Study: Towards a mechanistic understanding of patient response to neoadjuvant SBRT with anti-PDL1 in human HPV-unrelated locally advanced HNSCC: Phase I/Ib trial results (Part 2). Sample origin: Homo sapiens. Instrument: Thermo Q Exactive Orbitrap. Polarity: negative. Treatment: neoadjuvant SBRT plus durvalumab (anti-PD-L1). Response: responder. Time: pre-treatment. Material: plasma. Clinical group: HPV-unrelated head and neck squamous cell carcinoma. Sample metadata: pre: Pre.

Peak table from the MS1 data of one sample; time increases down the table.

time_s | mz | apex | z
227 | 241.144 | 1.1e5 | -
227 | 200.093 | 1.0e5 | -
227 | 213.089 | 1.0e5 | -
227 | 175.062 | 9.9e4 | -
227 | 174.953 | 9.9e4 | -
227 | 197.901 | 9.8e4 | -
227 | 165.077 | 8.0e4 | -
227 | 174.078 | 7.7e4 | -
227 | 201.089 | 7.1e4 | -
227 | 119.060 | 6.6e4 | -
227 | 132.899 | 6.1e4 | -
227 | 227.105 | 6.0e4 | -
227 | 240.160 | 5.6e4 | -
227 | 160.062 | 5.5e4 | -
227 | 158.071 | 5.2e4 | -
227 | 315.181 | 5.0e4 | -
227 | 202.073 | 4.9e4 | -
227 | 277.874 | 4.8e4 | -
227 | 239.105 | 4.8e4 | -
227 | 214.109 | 3.5e4 | -
227 | 199.097 | 2.7e4 | -
227 | 245.139 | 2.5e4 | -
227 | 259.155 | 2.4e4 | -
227 | 243.124 | 1.8e4 | -
227 | 134.071 | 1.6e5 | -
227 | 186.078 | 1.6e5 | -
227 | 138.066 | 1.5e5 | -
227 | 171.102 | 1.1e5 | -
227 | 243.160 | 9.7e4 | -
227 | 198.078 | 9.7e4 | -
227 | 81.044 | 9.5e4 | -
227 | 131.035 | 8.4e4 | -
227 | 225.089 | 8.1e4 | -
227 | 185.082 | 6.7e4 | -
227 | 80.024 | 5.9e4 | -
227 | 540.331 | 5.9e4 | -
227 | 94.040 | 5.6e4 | -
227 | 229.144 | 5.4e4 | -
227 | 180.940 | 4.8e4 | -
227 | 185.117 | 4.1e4 | -
227 | 93.044 | 4.1e4 | -
227 | 257.176 | 3.9e4 | -
227 | 227.128 | 2.5e4 | -
227 | 160.024 | 2.3e4 | -
227 | 110.071 | 2.2e4 | -
227 | 169.086 | 2.0e4 | -
227 | 203.031 | 1.5e4 | -
228 | 283.191 | 1.2e5 | -
228 | 282.207 | 1.1e5 | -
228 | 174.040 | 8.3e4 | -
228 | 293.176 | 4.1e4 | -
228 | 269.176 | 3.5e4 | -
228 | 189.112 | 3.0e4 | -
228 | 88.039 | 2.8e4 | -
228 | 203.128 | 2.7e4 | -
228 | 171.019 | 2.7e4 | -
228 | 145.031 | 2.5e4 | -
228 | 957.366 | 2.4e4 | -
228 | 271.191 | 2.4e4 | -
228 | 112.936 | 2.3e4 | -
228 | 138.969 | 1.9e4 | -
228 | 287.186 | 1.9e4 | -
228 | 301.202 | 1.7e4 | -
228 | 221.121 | 1.2e5 | -
228 | 173.117 | 1.1e5 | -
228 | 154.946 | 9.8e4 | -
228 | 156.996 | 7.6e4 | -
228 | 348.997 | 6.8e4 | -
228 | 159.102 | 6.3e4 | -
228 | 172.997 | 6.0e4 | 2
228 | 145.086 | 4.1e4 | -
228 | 98.954 | 3.6e4 | -
228 | 285.207 | 3.5e4 | -
228 | 130.086 | 3.4e4 | -
228 | 217.144 | 3.3e4 | -
228 | 215.165 | 3.1e4 | -
228 | 213.149 | 2.7e4 | -
228 | 241.074 | 2.6e4 | -
228 | 116.070 | 2.6e4 | -
228 | 123.968 | 2.4e4 | -
228 | 351.998 | 2.2e4 | -
228 | 273.171 | 2.0e4 | -
228 | 270.812 | 1.9e4 | -
228 | 232.979 | 1.5e4 | -
229 | 347.003 | 1.7e5 | -
229 | 176.948 | 1.6e5 | -
229 | 76.969 | 1.6e5 | -
229 | 187.133 | 1.1e5 | -
229 | 201.149 | 5.6e4 | -
229 | 196.885 | 4.3e4 | -
229 | 376.226 | 3.5e4 | -
229 | 229.180 | 2.7e4 | -
229 | 227.165 | 2.6e4 | -
229 | 118.941 | 2.3e4 | -
229 | 173.995 | 2.2e4 | -
229 | 287.223 | 2.2e4 | -
229 | 580.361 | 2.0e4 | -
229 | 313.238 | 1.8e4 | -
229 | 401.291 | 1.8e4 | -
229 | 97.974 | 1.7e4 | -
229 | 177.948 | 1.4e4 | -
229 | 236.916 | 8.1e4 | -
229 | 164.888 | 3.1e4 | -
229 | 243.196 | 2.7e4 | -
229 | 241.181 | 1.6e4 | -
229 | 307.958 | 1.6e4 | -
229 | 215.009 | 7.9e4 | -
229 | 202.902 | 2.7e4 | -
229 | 241.217 | 2.0e4 | -
230 | 204.903 | 3.7e4 | -
230 | 200.903 | 1.5e4 | -
230 | 162.019 | 1.4e4 | -
230 | 257.212 | 1.3e4 | -
230 | 178.944 | 1.0e5 | -
230 | 171.138 | 9.8e4 | -
230 | 164.010 | 8.8e4 | -
230 | 238.911 | 8.2e4 | -
230 | 580.326 | 7.8e4 | 1
230 | 237.871 | 6.6e4 | -
230 | 604.362 | 5.1e4 | 1
230 | 161.099 | 5.1e4 | -
230 | 818.553 | 4.3e4 | 1
230 | 231.160 | 4.0e4 | -
230 | 278.870 | 4.0e4 | -
230 | 227.201 | 3.7e4 | -
230 | 299.044 | 3.6e4 | -
230 | 271.228 | 3.5e4 | -
230 | 240.077 | 3.2e4 | -
230 | 201.904 | 2.6e4 | -
230 | 245.175 | 2.5e4 | -
230 | 606.342 | 2.3e4 | -
230 | 158.992 | 2.2e4 | -
230 | 763.560 | 2.0e4 | -
230 | 99.970 | 2.0e4 | -
230 | 352.856 | 2.0e4 | -
230 | 316.890 | 1.7e4 | -
230 | 137.995 | 1.6e4 | -
230 | 259.191 | 1.6e4 | -
230 | 380.257 | 1.4e4 | -
230 | 96.983 | 1.2e4 | -
230 | 104.006 | 1.1e4 | -
230 | 114.979 | 1.1e4 | -
231 | 240.908 | 2.3e4 | -
231 | 346.056 | 1.7e4 | -
231 | 330.034 | 1.7e4 | -
231 | 354.852 | 1.5e4 | -
231 | 216.013 | 1.2e4 | -
231 | 163.889 | 1.2e4 | -
231 | 239.911 | 1.2e4 | -
231 | 118.997 | 1.0e4 | -
232 | 378.241 | 1.4e5 | 1
232 | 234.872 | 6.7e4 | -
232 | 199.896 | 5.7e4 | -
232 | 590.347 | 2.6e4 | -
232 | 112.987 | 2.0e4 | -
232 | 269.212 | 1.7e4 | -
232 | 185.154 | 2.9e4 | -
232 | 203.904 | 1.4e4 | -
232 | 114.935 | 1.6e5 | -
232 | 329.030 | 1.3e5 | -
232 | 240.870 | 1.0e5 | -
232 | 200.892 | 1.0e5 | -
232 | 299.099 | 9.7e4 | -
232 | 95.979 | 8.1e4 | -
232 | 196.894 | 5.7e4 | -
232 | 239.871 | 4.4e4 | -
232 | 133.013 | 4.0e4 | -
232 | 150.888 | 2.3e4 | -
232 | 201.892 | 1.8e4 | -
232 | 556.325 | 1.5e4 | -
232 | 262.819 | 1.3e4 | -
232 | 244.931 | 1.0e4 | -
233 | 147.029 | 3.7e4 | -
233 | 240.081 | 2.1e4 | -
233 | 181.013 | 1.3e4 | -
233 | 256.846 | 1.3e4 | -
233 | 152.082 | 1.2e4 | -
233 | 203.056 | 1.1e4 | -
233 | 135.038 | 7.7e3 | -
234 | 238.870 | 7.2e4 | -
234 | 171.910 | 2.8e4 | -
234 | 99.007 | 2.7e4 | -
234 | 345.002 | 2.5e4 | -
234 | 84.020 | 1.5e4 | -
234 | 146.045 | 1.2e4 | -
234 | 202.928 | 1.1e4 | -
234 | 227.041 | 1.1e4 | -
234 | 222.125 | 1.1e4 | -
234 | 132.945 | 1.1e4 | -
234 | 178.883 | 1.1e4 | -
234 | 220.887 | 9.2e3 | -
234 | 242.872 | 4.3e4 | -
234 | 176.935 | 1.9e4 | -
234 | 80.010 | 1.6e4 | -
234 | 98.965 | 1.6e4 | -
234 | 309.856 | 1.5e4 | -
234 | 193.023 | 3.4e4 | -
234 | 143.914 | 3.3e4 | -
234 | 264.952 | 1.6e4 | -
234 | 127.014 | 1.1e4 | -
234 | 233.077 | 1.1e4 | -
235 | 236.870 | 4.1e4 | -
235 | 306.857 | 1.3e4 | -
235 | 353.010 | 9.9e3 | -
235 | 184.985 | 9.8e3 | -
235 | 171.946 | 9.1e3 | -
235 | 152.034 | 8.0e3 | -
235 | 434.724 | 1.0e4 | -
236 | 290.945 | 2.5e4 | -
236 | 310.855 | 1.9e4 | -
236 | 217.072 | 1.2e4 | -
236 | 342.798 | 1.1e4 | -
236 | 125.059 | 9.1e3 | -
236 | 150.055 | 8.9e3 | -
236 | 183.102 | 8.5e3 | -
236 | 236.887 | 7.9e3 | -
236 | 125.023 | 7.8e3 | -
236 | 78.958 | 1.8e5 | -
236 | 272.883 | 7.9e4 | -
236 | 217.853 | 6.6e4 | -
236 | 111.007 | 6.3e4 | -
236 | 346.993 | 6.2e4 | -
236 | 138.889 | 5.4e4 | -
236 | 174.946 | 4.2e4 | -
236 | 184.954 | 3.4e4 | -
236 | 173.008 | 3.1e4 | -
236 | 113.023 | 2.8e4 | -
236 | 207.105 | 2.4e4 | -
236 | 66.010 | 1.6e4 | -
236 | 306.960 | 1.4e4 | -
236 | 365.003 | 1.1e4 | -
236 | 131.060 | 1.1e4 | -
236 | 674.182 | 8.3e3 | -
236 | 244.939 | 4.4e4 | -
236 | 214.859 | 3.8e4 | -
236 | 199.170 | 3.5e4 | -
236 | 200.949 | 2.7e4 | -
236 | 337.796 | 2.0e4 | -
236 | 115.989 | 1.9e4 | -
236 | 156.959 | 1.7e4 | -
236 | 632.173 | 1.7e4 | -
236 | 222.124 | 1.1e4 | -
236 | 159.938 | 9.1e3 | -
236 | 104.034 | 8.6e3 | -
237 | 294.831 | 1.7e5 | 1
237 | 196.909 | 3.5e4 | -
237 | 175.071 | 2.1e4 | -
237 | 312.855 | 2.0e4 | -
237 | 273.883 | 1.8e4 | -
237 | 218.852 | 1.6e4 | -
237 | 215.067 | 1.1e4 | -
237 | 270.812 | 9.5e3 | -
238 | 292.837 | 1.6e4 | -
238 | 234.819 | 1.4e4 | -
238 | 338.795 | 2.0e4 | -
238 | 339.796 | 1.8e4 | -
238 | 336.795 | 1.1e4 | -
238 | 158.949 | 1.1e4 | -
238 | 116.042 | 7.9e3 | -
238 | 120.063 | 6.8e3 | -
239 | 340.796 | 2.8e4 | -
239 | 134.059 | 7.0e3 | -
239 | 140.985 | 1.2e5 | -
239 | 143.035 | 1.5e4 | -
239 | 334.797 | 1.7e4 | -
239 | 227.041 | 7.2e3 | -
240 | 173.995 | 1.1e4 | -
241 | 239.105 | 8.2e3 | -
242 | 505.988 | 1.6e4 | -
242 | 115.029 | 3.1e4 | -
242 | 208.934 | 1.2e4 | -
242 | 103.029 | 1.2e4 | -
242 | 196.062 | 1.0e4 | -
242 | 174.933 | 8.8e3 | -
242 | 97.003 | 7.9e3 | -
242 | 236.887 | 7.4e3 | -
242 | 192.911 | 6.0e4 | -
242 | 291.083 | 3.3e4 | -
242 | 190.073 | 2.7e4 | -
242 | 426.022 | 2.3e4 | -
242 | 155.035 | 1.1e4 | -
242 | 172.070 | 1.0e4 | -
242 | 149.071 | 1.0e4 | -
242 | 232.083 | 9.6e3 | -
242 | 197.082 | 9.5e3 | -
243 | 93.027 | 3.1e4 | -
243 | 154.927 | 1.6e4 | -
243 | 108.038 | 1.2e4 | -
243 | 146.054 | 1.8e4 | -
243 | 169.051 | 1.7e4 | -
243 | 135.038 | 1.4e4 | -
243 | 344.998 | 1.2e4 | -
243 | 230.104 | 1.1e4 | -
243 | 181.072 | 1.1e4 | -
243 | 158.054 | 9.9e3 | -
243 | 201.112 | 7.2e3 | -
244 | 254.961 | 2.5e4 | -
244 | 92.927 | 2.3e4 | -
244 | 94.924 | 1.8e4 | -
244 | 168.077 | 1.7e4 | -
244 | 184.874 | 9.0e3 | -
244 | 107.043 | 1.8e5 | -
244 | 149.046 | 5.8e4 | -
244 | 116.971 | 3.4e4 | -
244 | 117.044 | 2.8e4 | -
244 | 216.088 | 2.4e4 | -
244 | 369.982 | 2.1e4 | -
244 | 180.925 | 2.1e4 | -
244 | 147.055 | 1.9e4 | -
244 | 117.003 | 1.9e4 | -
244 | 210.078 | 1.7e4 | -
244 | 119.043 | 1.5e4 | -
244 | 219.088 | 1.4e4 | -
244 | 190.061 | 1.4e4 | -
244 | 139.061 | 1.3e4 | -
244 | 172.051 | 1.3e4 | -
244 | 246.981 | 1.3e4 | -
244 | 182.988 | 1.2e4 | -
244 | 351.012 | 1.1e4 | -
244 | 196.868 | 9.8e3 | -
244 | 215.093 | 9.3e3 | -
244 | 170.046 | 8.8e3 | -
244 | 161.034 | 8.4e3 | -
244 | 213.077 | 8.2e3 | -
244 | 111.044 | 8.2e3 | -
244 | 110.969 | 8.1e3 | -
244 | 218.104 | 8.0e3 | -
244 | 136.961 | 7.8e3 | -
244 | 99.005 | 1.5e5 | -
244 | 163.061 | 1.3e5 | -
244 | 131.035 | 1.1e5 | 1
244 | 100.984 | 8.4e4 | -
244 | 162.066 | 6.6e4 | -
244 | 104.024 | 5.8e4 | -
244 | 115.005 | 4.3e4 | -
244 | 178.061 | 4.2e4 | -
244 | 156.920 | 3.7e4 | -
244 | 111.055 | 3.6e4 | -
244 | 181.008 | 3.5e4 | -
244 | 138.909 | 3.0e4 | -
244 | 152.938 | 2.6e4 | -
244 | 118.950 | 1.9e4 | -
244 | 220.913 | 1.9e4 | -
244 | 158.046 | 1.9e4 | -
244 | 164.977 | 1.6e4 | -
244 | 176.082 | 1.4e4 | -
244 | 204.088 | 1.4e4 | -
244 | 228.089 | 1.3e4 | -
244 | 222.936 | 1.1e4 | -
244 | 178.962 | 1.1e4 | -
244 | 368.985 | 9.3e3 | -
245 | 135.055 | 4.9e4 | -
245 | 178.972 | 2.1e4 | -
245 | 178.902 | 1.7e4 | -
245 | 76.957 | 1.4e4 | -
245 | 118.941 | 1.3e4 | -
245 | 162.077 | 1.1e4 | -
245 | 184.915 | 1.1e4 | -
245 | 142.995 | 8.8e3 | -
245 | 244.874 | 7.2e3 | -
245 | 166.993 | 5.4e4 | -
245 | 193.072 | 2.7e4 | -
245 | 214.073 | 1.6e4 | -
245 | 188.057 | 1.5e4 | -
245 | 129.044 | 1.2e4 | -
245 | 171.076 | 1.0e4 | -
245 | 200.057 | 9.4e3 | -
245 | 365.003 | 8.6e3 | -
246 | 162.959 | 4.5e4 | -
246 | 74.960 | 3.4e4 | -
246 | 213.001 | 3.1e4 | -
246 | 206.897 | 2.4e4 | -
246 | 96.044 | 2.3e4 | -
246 | 188.938 | 2.1e4 | -
246 | 208.920 | 1.3e4 | -
246 | 134.972 | 1.2e5 | -
246 | 152.977 | 7.4e4 | -
246 | 102.955 | 6.0e4 | -
246 | 190.954 | 4.5e4 | -
246 | 204.970 | 3.5e4 | -
246 | 164.956 | 3.3e4 | -
246 | 232.965 | 2.6e4 | -
246 | 228.931 | 1.9e4 | -
246 | 194.988 | 1.8e4 | -
246 | 156.954 | 1.7e4 | -
246 | 198.965 | 1.6e4 | -
246 | 209.004 | 1.5e4 | -
246 | 150.961 | 1.3e4 | -
246 | 118.968 | 1.3e4 | -
246 | 156.964 | 1.1e4 | -
246 | 176.057 | 9.5e3 | -
246 | 151.069 | 9.1e3 | -
246 | 190.887 | 8.4e3 | -
247 | 134.035 | 1.8e5 | -
247 | 148.050 | 1.8e5 | 1
247 | 176.983 | 9.6e4 | -
247 | 218.949 | 4.2e4 | -
247 | 104.952 | 2.5e4 | -
247 | 184.949 | 2.4e4 | -
247 | 174.066 | 2.0e4 | -
